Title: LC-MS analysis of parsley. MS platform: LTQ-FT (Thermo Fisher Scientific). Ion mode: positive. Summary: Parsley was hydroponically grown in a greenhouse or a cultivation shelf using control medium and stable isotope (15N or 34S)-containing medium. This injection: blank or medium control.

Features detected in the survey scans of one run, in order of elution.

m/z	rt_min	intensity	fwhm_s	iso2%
368.5697	101.79	2.0e4	13	-
609.5335	101.79	1.4e4	39	-
522.2268	101.79	1.3e4	47	-
618.4201	101.79	1.2e4	35	-
565.6065	101.79	1.0e4	20	-
483.3966	101.79	8.1e3	16	-
559.4182	101.79	7.9e3	26	-
817.6376	101.79	6.9e3	15	-
555.4668	101.83	1.3e4	8	-
654.5393	101.83	1.3e4	24	-
730.5465	101.83	6.0e3	12	-
283.1751	101.86	2.0e4	26	-
520.3383	101.86	2.0e4	300	-
592.5490	101.86	1.8e4	22	-
776.2323	101.86	1.5e4	62	-
517.4703	101.86	1.2e4	25	-
355.3028	101.86	1.0e4	27	-
712.5946	101.86	8.9e3	47	-
704.2116	101.86	6.9e3	21	-
425.2897	101.90	1.8e4	14	-
790.3828	101.90	1.6e4	8	-
684.5628	101.90	1.5e4	114	-
465.3787	101.90	1.5e4	36	-
401.2905	101.90	1.2e4	37	-
1356.5494	101.90	1.1e4	43	-
518.5885	101.90	1.0e4	21	-
327.5971	101.90	9.8e3	18	-
954.8274	101.90	7.1e3	15	-
368.5902	101.96	2.0e4	26	-
253.0860	101.96	2.0e4	21	-
327.2715	101.96	2.0e4	45	-
669.6035	101.96	1.5e4	29	-
714.5723	102.00	2.0e4	14	-
358.3680	102.00	1.8e4	67	-
774.5942	102.00	1.5e4	47	-
749.4235	102.00	1.3e4	78	-
518.5658	102.00	1.3e4	51	-
1286.0853	102.00	1.2e4	79	-
724.6301	102.00	1.2e4	70	-
756.6199	102.00	1.1e4	129	-
